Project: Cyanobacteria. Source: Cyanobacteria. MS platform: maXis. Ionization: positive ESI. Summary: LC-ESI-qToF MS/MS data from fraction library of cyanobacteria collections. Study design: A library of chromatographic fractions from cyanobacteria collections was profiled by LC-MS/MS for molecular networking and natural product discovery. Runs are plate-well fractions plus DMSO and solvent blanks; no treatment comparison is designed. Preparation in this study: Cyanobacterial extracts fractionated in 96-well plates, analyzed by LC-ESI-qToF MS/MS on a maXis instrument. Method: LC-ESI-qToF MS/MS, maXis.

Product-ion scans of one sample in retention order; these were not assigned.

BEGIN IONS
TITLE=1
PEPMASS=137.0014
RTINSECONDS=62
65.0856 7
90.9877 7
97.9959 66
98.9946 7
100.0050 6
100.9565 5
105.9834 10
106.8736 5
107.0005 100
107.9953 6
108.0164 5
109.0124 5
109.9944 5
116.0055 59
118.9547 6
118.9808 7
122.9666 6
124.0082 6
125.0141 7
134.9166 5
135.0426 5
END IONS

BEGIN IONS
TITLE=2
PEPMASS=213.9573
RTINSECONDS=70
57.0060 6
97.9952 19
98.9885 6
101.0144 4
106.9982 23
108.0018 5
116.0051 12
117.0017 5
118.0015 6
122.0501 5
125.9847 4
134.9782 10
135.0540 5
136.8221 5
137.0007 100
137.9987 23
139.0062 5
146.0058 64
147.0100 7
151.1112 7
154.0735 6
155.9591 4
176.0084 26
177.0042 5
182.0840 9
END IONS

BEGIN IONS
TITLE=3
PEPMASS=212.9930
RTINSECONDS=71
97.9917 19
98.9867 4
99.0025 5
106.9990 25
107.0403 6
109.0427 6
113.9621 5
116.0063 10
116.9964 6
119.0829 5
130.9256 5
135.1583 6
137.0019 100
137.9993 7
145.9826 5
146.0086 33
146.1130 3
147.0019 10
154.0663 7
155.1055 5
167.0565 4
174.9663 5
176.0081 31
177.0097 5
194.1249 4
197.0361 5
210.9561 6
211.1498 8
END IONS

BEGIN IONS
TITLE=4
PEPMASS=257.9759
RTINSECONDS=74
46.9963 8
95.0914 8
98.9093 9
100.0785 7
101.9497 7
105.9824 7
128.1125 8
134.9557 68
137.0997 8
149.0219 7
149.1362 8
149.9441 13
150.9575 8
159.1313 7
162.9743 11
165.1620 9
167.9570 9
177.9480 7
178.9130 7
178.9454 100
179.1047 8
179.9605 21
180.9475 14
189.1650 8
196.9552 35
198.9565 7
237.9377 8
252.9766 9
END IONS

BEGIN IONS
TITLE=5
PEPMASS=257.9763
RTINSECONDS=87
72.9913 8
101.9507 9
102.9296 8
102.9478 7
130.1275 10
133.0885 9
134.9565 40
149.9442 8
151.1138 9
152.9687 8
155.1054 7
162.9727 10
168.0754 8
170.0056 7
175.1400 8
178.9459 100
180.9411 21
189.1632 7
192.9359 10
193.1224 8
196.9538 14
207.1764 13
216.9992 8
219.0945 8
221.2175 8
238.2235 9
241.1319 7
256.1321 8
END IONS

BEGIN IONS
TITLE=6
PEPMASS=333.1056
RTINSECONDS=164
163.1454 11
176.0628 10
176.9538 10
178.0430 16
179.9613 19
186.9252 11
197.9712 12
209.0523 10
216.1292 9
220.0571 14
221.1167 10
243.1227 10
249.1485 9
257.9776 36
259.9784 10
262.1134 17
267.1150 10
273.1464 30
283.0824 10
285.2899 11
294.9912 12
301.0764 15
305.9572 11
315.0985 10
318.1413 9
331.1025 22
331.1869 11
333.1059 100
END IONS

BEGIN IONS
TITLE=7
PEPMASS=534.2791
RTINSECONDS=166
159.0962 11
182.8743 11
206.8799 11
229.0946 10
239.1367 13
242.0783 13
242.1154 18
257.1497 11
267.1169 18
270.0798 15
305.1023 10
320.1608 10
336.2028 10
356.1134 11
360.1884 13
403.1802 13
419.2063 12
458.2520 10
465.9487 10
476.2982 12
500.2710 22
502.2874 12
514.2922 12
516.2662 16
518.2849 17
519.3363 10
532.2621 28
534.2802 100
END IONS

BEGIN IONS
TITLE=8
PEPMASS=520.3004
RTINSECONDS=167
215.0818 9
228.1009 18
231.0857 9
237.0847 13
240.1022 8
240.1439 9
242.0939 12
275.1036 11
321.1658 8
335.1527 8
338.1725 8
353.1790 10
371.1922 10
377.1454 9
405.2026 13
481.1766 9
484.2854 11
486.2901 22
487.2945 13
500.2749 13
501.2863 9
502.2863 14
503.2819 11
504.2687 12
505.2675 9
517.2621 11
518.2859 100
520.2972 60
END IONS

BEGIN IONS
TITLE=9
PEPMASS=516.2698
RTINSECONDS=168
163.0540 25
173.1241 25
184.0766 33
214.0900 33
220.0646 35
226.1103 32
227.1151 31
230.0807 25
231.0868 32
235.0762 33
245.1222 27
254.1259 40
312.1604 27
313.1210 24
344.1862 29
355.1602 26
359.1580 30
369.1820 28
385.1660 25
405.2037 33
426.2009 30
484.2712 32
484.3168 29
486.2591 31
486.2957 54
500.2782 75
513.2672 38
516.2671 100
END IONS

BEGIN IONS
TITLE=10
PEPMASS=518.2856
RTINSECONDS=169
212.0689 2
226.1030 2
230.0827 2
242.1023 1
254.1104 1
349.1503 1
353.1503 2
357.1775 2
359.1585 2
369.1820 3
385.1785 2
387.1930 2
402.1548 2
405.2044 3
415.1820 3
444.2770 2
457.2391 2
470.2660 2
482.2627 2
484.2874 2
486.2976 4
500.2791 4
501.2781 2
502.2880 8
503.2869 2
504.2698 2
516.2726 11
518.2868 100
END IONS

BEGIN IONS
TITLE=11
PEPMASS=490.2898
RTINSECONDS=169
185.0771 11
189.1713 12
202.0915 12
212.0730 11
239.1533 17
257.1218 20
268.1588 16
284.1618 11
287.0980 11
299.0645 20
300.0684 15
312.1604 14
330.1101 13
361.2014 14
363.1765 11
375.2236 12
383.2344 27
385.2427 11
387.0847 12
402.6810 11
417.1737 11
470.1826 14
472.2800 24
473.2889 14
474.2553 32
475.2669 14
488.2721 36
490.2910 100
END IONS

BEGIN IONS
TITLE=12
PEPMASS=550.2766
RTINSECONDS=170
107.0937 13
186.1343 18
204.0634 12
243.1035 15
244.0930 17
248.1004 14
254.0761 17
272.1178 15
288.1471 14
297.1246 13
319.0934 14
376.1833 15
405.1966 18
434.1947 18
435.1918 15
437.1850 18
486.2578 13
516.2677 16
516.3082 21
517.2249 13
518.2872 25
519.2742 12
520.2914 15
532.2667 30
533.2658 15
534.2783 39
548.2650 38
550.2787 100
END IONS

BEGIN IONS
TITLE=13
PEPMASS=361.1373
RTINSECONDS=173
114.0678 6
148.0347 5
168.0700 8
178.0486 32
179.0523 6
206.0475 5
206.0756 11
211.0943 6
217.1366 5
218.1191 8
247.0700 7
248.0939 11
248.1253 7
249.0927 5
250.1100 5
251.1564 9
277.1105 5
301.0786 6
303.1613 5
308.1261 6
321.0477 5
331.0698 5
338.1282 6
343.1252 12
347.0976 5
358.2259 9
359.1988 7
361.1382 100
END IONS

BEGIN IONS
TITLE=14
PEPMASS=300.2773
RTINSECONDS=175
123.0833 4
135.0072 3
140.1428 12
161.0575 3
162.9698 3
163.0741 3
169.0415 3
182.0811 3
185.0362 3
193.1110 3
198.0594 3
220.1029 4
221.1159 10
223.0911 3
231.0646 3
238.0327 3
239.1670 4
240.9872 6
249.0604 3
257.2476 4
259.0795 3
263.7339 5
281.0750 4
281.2357 3
291.7658 3
298.1180 5
298.2428 3
300.2779 100
END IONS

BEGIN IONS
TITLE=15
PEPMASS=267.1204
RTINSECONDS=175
119.0978 8
134.0682 8
138.0585 10
148.9976 8
154.0511 9
163.0227 9
167.0885 8
177.1524 9
180.0711 8
186.0473 11
186.9197 8
187.0632 8
187.9578 9
205.0889 10
206.1505 8
207.0801 8
207.1002 14
208.0952 8
209.1501 8
210.0894 10
223.0948 8
228.0534 8
247.0201 8
249.1498 12
260.0843 8
260.1870 9
265.1443 13
267.1204 100
END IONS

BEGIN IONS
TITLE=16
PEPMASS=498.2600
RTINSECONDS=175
217.0948 23
220.0762 25
227.1179 73
241.1357 30
254.1299 27
267.1449 41
282.1692 30
283.1929 24
287.1835 26
289.0771 25
293.1598 24
301.1535 25
328.2023 27
330.1797 26
331.1877 23
333.1916 25
343.2034 25
379.2296 26
382.2193 25
386.1394 24
387.2236 23
397.2500 61
423.2238 39
442.2717 23
456.2850 23
468.2843 69
474.2910 48
498.2578 100
END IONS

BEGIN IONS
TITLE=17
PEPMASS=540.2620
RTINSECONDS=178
150.0563 12
193.0678 12
242.0629 12
243.1116 13
251.0717 12
267.0761 11
278.6934 13
283.1697 11
288.1849 13
342.1295 12
366.2075 13
368.1637 12
407.2047 16
423.1650 13
425.1628 14
426.1315 15
453.1210 14
464.2062 16
477.2413 12
485.2599 16
500.7260 13
508.2329 15
510.2457 20
514.2851 12
537.2181 18
537.2519 17
538.2490 100
540.2646 46
END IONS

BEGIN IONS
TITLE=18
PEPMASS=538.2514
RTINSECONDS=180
96.9204 11
150.0553 16
287.1375 12
337.1558 16
353.1265 10
372.2167 13
408.1526 13
423.1759 33
425.1820 13
426.1287 13
478.2376 11
482.2133 16
489.3289 12
492.2872 11
499.1684 10
502.2581 13
503.2498 12
506.2275 40
507.2297 18
508.1813 12
508.2354 29
509.2563 16
520.2560 17
535.2648 15
535.2952 11
536.2829 21
536.3401 13
538.2507 100
END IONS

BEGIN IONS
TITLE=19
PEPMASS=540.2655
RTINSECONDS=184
156.0684 12
167.0885 17
195.0379 12
196.0592 12
261.0867 12
320.1831 14
334.1265 15
345.2243 14
407.1096 13
407.1418 14
408.1599 14
409.1545 16
410.1671 17
412.2050 11
451.9903 11
452.1825 13
496.7391 11
498.4971 12
503.2449 12
507.2395 16
508.2409 28
509.2391 12
510.2379 11
522.2595 13
523.2392 12
537.2892 15
538.2516 61
540.2645 100
END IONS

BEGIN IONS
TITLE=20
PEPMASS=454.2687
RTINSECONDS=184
103.0366 9
107.0854 9
135.0486 15
153.0521 14
197.0804 11
203.0109 10
209.1000 9
221.1640 10
222.1180 9
223.1603 11
235.9067 11
248.0895 12
278.1718 9
325.1905 9
325.2243 11
351.1707 9
352.1985 10
374.1791 9
408.2620 15
413.1995 9
414.1729 10
418.2496 11
441.4330 9
451.1410 100
451.2368 13
452.1447 55
452.2595 17
452.7014 10
END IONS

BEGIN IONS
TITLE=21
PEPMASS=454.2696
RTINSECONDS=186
126.0894 16
135.0448 16
155.0706 5
166.0875 21
179.0515 5
191.0151 5
221.1059 6
248.0933 14
257.0796 5
261.1319 5
276.1642 6
278.1364 23
296.1884 6
323.1733 5
325.2235 6
335.1746 5
337.1961 5
373.2021 7
375.2317 5
377.2073 5
379.2121 5
391.1889 5
408.2654 5
410.1915 6
427.1794 6
427.2740 6
451.1436 100
452.1473 45
END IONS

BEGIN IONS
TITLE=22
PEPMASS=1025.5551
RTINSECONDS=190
396.1850 4
409.1960 8
410.2005 2
436.2274 3
492.2451 20
493.2488 6
506.2616 4
522.2598 2
524.2734 100
525.2759 41
526.2776 8
540.2661 2
END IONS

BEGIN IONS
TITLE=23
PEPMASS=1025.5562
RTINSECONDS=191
409.1960 2
492.2456 12
493.2507 4
524.2740 100
525.2763 34
526.2772 7
END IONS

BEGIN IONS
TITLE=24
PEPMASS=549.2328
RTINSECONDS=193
142.0885 16
151.1137 11
167.0912 11
225.0911 11
235.1220 11
249.0796 18
281.1774 13
290.1375 11
295.1761 11
302.1854 11
314.1643 14
321.1124 11
335.1565 13
339.1614 11
360.0866 13
362.2225 15
367.1526 14
369.0617 12
371.0486 12
373.2214 12
378.2281 11
392.2348 17
422.2742 19
441.7303 15
501.3026 12
512.2651 14
546.2950 15
549.2338 100
END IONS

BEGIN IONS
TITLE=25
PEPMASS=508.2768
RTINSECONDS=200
107.0856 10
123.0829 16
201.1328 11
210.1215 12
228.1049 13
232.0654 11
261.1353 11
278.0794 12
279.0792 11
291.2099 10
329.1469 11
331.1812 11
361.1791 10
364.1010 11
374.2413 10
378.1763 19
386.1498 10
393.2026 41
469.2413 12
473.2256 13
475.2353 15
476.2442 17
488.2552 13
490.2585 23
496.2122 11
501.2298 11
506.2660 56
508.2784 100
END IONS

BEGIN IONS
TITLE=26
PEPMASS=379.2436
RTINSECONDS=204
105.0707 7
145.0980 7
163.0794 9
181.0981 7
196.1067 10
201.1016 8
206.1107 8
208.0839 8
211.0651 7
211.1177 7
220.9304 8
235.0915 7
244.0143 7
247.0453 10
258.1017 9
272.0064 8
277.1453 8
290.1849 9
297.1487 7
305.1956 8
318.0918 7
319.2144 9
361.2506 7
363.1443 9
369.2872 7
373.1291 7
377.1971 17
379.2455 100
END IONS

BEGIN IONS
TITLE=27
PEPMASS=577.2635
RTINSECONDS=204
96.0837 11
121.0716 10
121.1022 11
153.0501 11
156.0953 10
166.0898 15
184.0955 10
192.0976 11
193.1259 11
225.0701 11
245.1223 10
248.0952 12
271.1668 10
280.1471 11
285.0818 11
310.2050 10
326.1984 11
328.2374 12
332.1646 10
420.1747 13
421.1666 10
464.2177 12
468.2455 10
472.1379 10
541.2874 16
545.3415 10
561.1910 11
577.2647 100
END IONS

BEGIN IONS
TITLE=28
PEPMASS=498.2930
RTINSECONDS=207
135.1157 6
229.1018 6
268.1423 6
284.1310 6
288.0989 13
289.1036 6
331.1548 12
332.1587 18
342.1425 8
342.1784 6
343.1980 9
347.1454 6
348.1510 5
373.2666 6
413.2383 6
421.1942 6
426.2702 17
436.2554 9
440.2224 6
454.2705 6
466.2689 12
467.2762 8
468.2901 6
472.2788 7
482.2639 7
484.2663 6
496.2339 8
498.2929 100
END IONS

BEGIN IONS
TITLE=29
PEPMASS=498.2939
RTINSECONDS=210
224.1156 2
232.0805 2
244.1167 2
261.1242 2
273.1279 2
288.0966 5
289.1077 2
304.1654 3
330.1451 3
331.1511 4
332.1610 20
333.1627 4
334.1735 2
342.1443 6
342.1960 2
382.1828 2
384.1915 3
385.1955 3
387.1921 5
396.2358 2
398.2088 4
408.2025 2
424.2249 3
424.2708 2
440.2116 3
466.2678 8
467.2760 3
498.2949 100
END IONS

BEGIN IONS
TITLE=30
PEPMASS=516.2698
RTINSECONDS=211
164.1066 18
180.0914 17
207.1183 14
210.0635 12
214.1190 12
235.0669 18
239.1359 19
240.0450 12
248.1098 13
258.1686 13
282.1667 27
301.1931 12
302.1414 25
310.1978 12
313.1506 18
348.1570 13
369.1828 25
370.1750 15
371.1531 12
382.2251 14
397.2457 20
398.2581 14
401.2238 13
482.2686 39
483.2832 12
488.2744 12
514.2692 19
516.2714 100
END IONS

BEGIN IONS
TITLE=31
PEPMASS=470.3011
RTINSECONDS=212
201.0985 14
206.7639 12
213.1031 16
225.1356 13
227.1195 17
228.1258 14
229.1355 22
241.1346 20
253.1382 16
295.1782 16
311.2118 44
353.2188 21
354.2266 12
365.2591 100
366.2617 33
367.2419 14
369.2540 20
381.2296 21
382.2106 15
437.2657 13
440.2904 16
442.3053 40
443.3137 18
450.2704 19
452.2818 13
453.3038 11
468.2847 16
470.3015 67
END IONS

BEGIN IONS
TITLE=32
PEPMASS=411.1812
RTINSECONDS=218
145.0620 8
155.1053 8
169.1011 8
187.1158 9
203.0762 10
218.0910 10
239.0503 10
249.1098 9
249.1800 10
250.0509 9
255.0938 9
281.2072 8
289.1890 12
291.0533 9
322.2116 8
331.1868 12
333.0901 9
333.1994 18
334.2133 10
341.2552 9
371.2477 8
372.1724 10
377.6595 15
388.1699 9
408.2534 9
409.2043 14
409.2485 10
411.1792 100
END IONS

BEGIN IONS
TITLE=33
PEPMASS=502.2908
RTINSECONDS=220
190.1100 8
201.1018 5
203.1174 6
231.1485 5
245.1637 6
273.2011 6
281.1318 5
285.1923 10
316.1659 9
344.1979 6
358.2145 6
359.2219 13
361.2509 9
372.2285 5
398.2438 5
408.2253 5
456.2810 13
468.2823 14
469.2952 5
472.2794 5
474.2342 6
474.2966 100
475.2990 23
476.3019 9
484.2819 13
485.2754 8
500.2761 15
502.2916 68
END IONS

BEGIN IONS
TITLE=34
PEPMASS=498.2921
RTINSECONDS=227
44.9548 9
202.1089 8
215.1190 12
223.1277 8
233.0423 9
239.0872 8
257.1332 7
271.1863 9
278.1520 8
287.1586 8
304.0944 12
312.1357 7
313.1174 8
319.2321 11
352.1997 8
356.2026 7
359.2162 17
379.1965 9
380.2296 11
421.7057 8
422.2782 11
424.2392 8
433.2097 9
456.2939 11
461.1241 7
468.2888 19
474.2957 28
498.2920 100
END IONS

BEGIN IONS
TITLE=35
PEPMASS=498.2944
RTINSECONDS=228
109.1027 11
140.0697 9
189.1957 10
196.1006 10
197.1054 9
203.1224 12
213.1057 9
222.1210 9
238.1302 9
267.1180 10
278.1252 9
280.0968 9
285.1082 9
285.2007 9
286.1576 9
296.1886 9
298.1715 9
300.2128 9
312.3147 9
327.1744 17
369.2217 9
373.2632 10
399.4283 10
455.2409 9
468.2827 13
474.2946 28
478.1758 9
498.2923 100
END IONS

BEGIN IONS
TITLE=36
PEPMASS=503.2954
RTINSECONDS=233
160.0774 33
198.0873 46
201.1014 37
203.1184 49
229.1311 25
241.1005 42
245.1667 65
257.1621 28
285.1620 42
285.1956 45
288.1483 29
299.1745 38
316.1650 46
326.1922 29
344.1968 28
358.2157 28
359.2191 31
361.2489 32
400.2241 35
401.2268 26
427.1756 26
440.2936 26
456.2871 67
468.2844 55
474.2927 100
475.2989 50
484.2722 27
503.2961 78
END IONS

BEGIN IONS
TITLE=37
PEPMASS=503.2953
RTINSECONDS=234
189.0998 22
201.1011 26
203.1160 90
241.1335 22
257.1206 20
271.1892 22
281.1278 24
285.1639 30
285.2020 27
288.1388 31
298.1591 20
344.1969 51
345.1996 25
346.1637 22
359.2245 33
386.2068 44
400.2235 24
440.2888 27
442.2649 23
456.2913 39
457.2909 23
468.2788 66
470.2747 23
472.2744 22
474.2946 100
475.3057 21
484.2806 24
503.2957 88
END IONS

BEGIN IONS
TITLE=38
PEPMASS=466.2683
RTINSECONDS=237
97.0967 9
159.0307 9
187.1264 9
193.0887 9
205.1319 18
225.1086 9
241.1344 9
247.1403 13
258.1278 11
259.0965 9
283.1744 14
295.2063 11
296.6955 9
314.1498 30
315.2035 9
341.2583 37
342.1727 12
354.2081 16
366.2182 9
383.2697 18
424.2854 9
425.2802 15
428.2239 9
436.2981 30
438.2726 100
439.2901 16
440.2852 24
442.3069 21
END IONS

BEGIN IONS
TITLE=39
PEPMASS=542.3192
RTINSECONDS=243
165.0856 2
165.1265 3
214.1328 3
222.1304 3
223.1288 11
224.1366 3
232.0967 3
238.1497 3
298.1342 3
304.0494 3
337.7299 3
343.6548 3
344.0792 3
344.1929 30
345.1956 9
346.1962 3
367.1824 3
430.1377 3
442.7137 4
460.2060 3
467.0449 3
470.6602 3
498.4919 3
499.6934 3
510.5035 3
521.2748 3
540.2769 4
542.3208 100
END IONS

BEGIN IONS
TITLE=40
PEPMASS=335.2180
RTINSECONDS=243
109.0322 10
121.1022 7
140.8860 7
145.1100 12
165.1240 7
171.1180 16
174.0408 8
184.1171 8
205.1632 8
212.0875 8
217.1399 8
220.1059 7
227.0117 7
229.1881 9
240.1038 9
245.1534 8
251.0906 8
252.1671 7
255.1591 13
263.1909 8
273.1885 10
293.1827 8
294.1308 8
310.1945 8
317.2051 10
327.1243 10
333.2024 35
335.2202 100
END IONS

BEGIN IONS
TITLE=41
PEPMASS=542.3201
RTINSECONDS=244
93.1067 8
121.0648 7
164.0743 8
164.1074 7
222.1205 8
223.1328 17
228.1119 7
233.0814 8
299.0414 7
326.1884 7
339.1167 7
344.1938 91
345.1975 35
358.0231 7
367.2814 8
410.7511 7
442.4951 8
443.0939 7
469.1451 7
489.4998 8
493.2406 7
498.5409 9
498.9764 7
502.2937 8
508.2343 8
539.2665 10
539.3030 12
542.3180 100
END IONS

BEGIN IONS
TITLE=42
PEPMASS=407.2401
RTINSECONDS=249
117.0629 6
157.0968 6
165.1341 6
177.0862 9
181.9899 6
193.1177 9
208.1455 7
232.0347 6
237.1460 6
242.1834 6
290.0999 6
293.1742 6
303.1302 7
305.0702 6
305.1817 7
306.1731 6
320.1963 13
327.0052 6
331.1892 10
332.9810 6
343.1877 6
362.2382 12
364.2143 6
365.1978 6
365.9977 6
375.2538 6
405.2145 21
407.2389 100
END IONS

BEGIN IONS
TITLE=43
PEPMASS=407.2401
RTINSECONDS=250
161.1383 8
165.0547 7
173.1281 7
193.1193 9
207.1062 7
237.1461 12
257.8360 7
265.1035 8
271.9240 7
278.1699 7
281.0335 7
281.1436 8
287.1179 8
303.2202 9
305.1826 8
312.9058 7
319.1571 7
320.1979 10
321.1964 9
329.1751 8
331.1833 21
346.6787 8
360.0143 8
361.1979 27
389.2276 10
390.3643 9
405.2206 20
407.2417 100
END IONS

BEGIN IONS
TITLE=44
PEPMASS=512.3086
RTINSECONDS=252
121.1020 7
128.0605 6
140.0649 6
194.0163 6
223.1318 8
229.0883 6
249.1263 7
312.2372 6
344.1855 10
346.1786 6
365.2325 7
371.1207 6
379.0487 6
382.2112 6
398.3193 6
400.2081 10
410.1344 7
410.2997 6
415.2039 6
422.2712 7
440.2820 8
441.4744 7
468.2921 8
470.2365 6
480.2930 6
493.3175 8
510.2931 7
512.3071 100
END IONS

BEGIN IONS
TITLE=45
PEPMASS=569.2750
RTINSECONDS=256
114.0529 7
166.1302 7
187.7940 7
203.1440 7
208.1496 8
228.1013 8
246.1105 8
282.1387 8
382.0963 7
422.2032 7
437.1905 8
448.2658 7
469.2444 7
470.2580 7
481.2239 12
506.2623 7
509.2477 17
510.2543 13
511.2673 15
516.9664 8
525.2161 9
538.2688 8
539.2587 7
541.2786 10
542.2787 9
544.7877 7
566.3121 8
569.2775 100
END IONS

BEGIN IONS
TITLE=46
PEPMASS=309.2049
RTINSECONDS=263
95.0879 5
109.0992 3
121.0662 3
121.0983 4
132.0938 3
147.0820 3
149.1409 3
153.0203 5
171.1018 10
193.1192 3
207.0988 4
211.1307 4
213.1726 3
217.1953 4
222.7917 3
223.1307 14
245.1901 3
255.1842 3
256.1770 3
266.1432 3
273.1853 10
274.1908 4
275.9192 3
291.1955 100
292.1983 17
293.1974 4
307.1879 3
309.2065 5
END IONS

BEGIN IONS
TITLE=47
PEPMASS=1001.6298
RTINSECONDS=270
153.0547 3
288.0762 4
306.0196 3
354.1739 3
356.2593 4
362.1129 4
364.2481 4
422.4165 3
512.1946 3
512.3083 100
513.2220 3
513.3093 40
514.3105 12
515.5347 3
516.1024 3
516.3104 3
539.2740 3
559.3669 4
588.3403 3
591.0901 3
591.2692 3
595.1905 3
599.2222 3
627.1372 3
647.2001 3
656.2330 3
701.1455 3
980.3405 3
END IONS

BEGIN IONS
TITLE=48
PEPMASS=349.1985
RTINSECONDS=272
112.1207 2
121.0298 2
135.0793 3
137.0594 2
145.0594 2
158.9655 2
175.1344 2
181.0594 2
183.1002 3
217.1601 4
226.0861 2
231.1351 2
232.9175 2
242.1151 4
273.1869 2
274.1502 2
274.1963 3
290.1901 3
291.1942 4
295.8599 2
305.1708 5
307.1539 5
323.1228 3
323.2276 2
347.1775 3
347.2160 13
347.6650 2
349.1986 100
END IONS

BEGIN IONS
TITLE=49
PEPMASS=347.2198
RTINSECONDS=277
111.0820 4
121.0733 4
125.0960 4
137.0973 3
151.1083 3
155.1172 3
163.0738 4
163.9899 4
164.1062 4
166.1325 3
183.0353 4
191.0970 5
193.1023 4
197.2308 4
231.1407 3
232.0796 4
240.9765 4
266.1231 3
270.1542 3
277.1464 5
289.1748 3
291.1883 3
313.3489 4
316.3716 4
318.2150 3
330.1572 3
345.2038 21
347.2188 100
END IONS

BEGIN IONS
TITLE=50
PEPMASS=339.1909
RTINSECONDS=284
130.0855 9
133.1068 7
149.0948 7
162.9700 7
163.0742 7
165.1277 7
188.0724 8
203.1357 8
211.1494 8
230.9598 7
241.1903 8
255.0890 8
259.0929 7
263.1648 7
279.2283 9
283.1327 8
291.1597 29
294.1135 8
301.1067 7
306.2100 7
315.7180 8
319.1513 8
321.1741 11
322.2150 8
337.1030 23
337.1982 20
337.2353 33
339.1933 100
END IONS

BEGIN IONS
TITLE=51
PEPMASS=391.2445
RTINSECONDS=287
103.1314 5
122.0368 4
143.0887 4
156.0259 3
164.1056 12
179.0698 3
181.1236 4
201.0420 3
210.1127 6
211.1232 3
222.1178 4
229.1124 3
235.1704 3
238.1185 4
266.9391 3
296.1748 3
311.1575 4
315.1711 6
317.2054 17
325.1255 3
331.1395 7
341.7127 4
346.2420 9
373.2438 4
374.2337 4
389.2284 33
389.2775 4
391.2446 100
END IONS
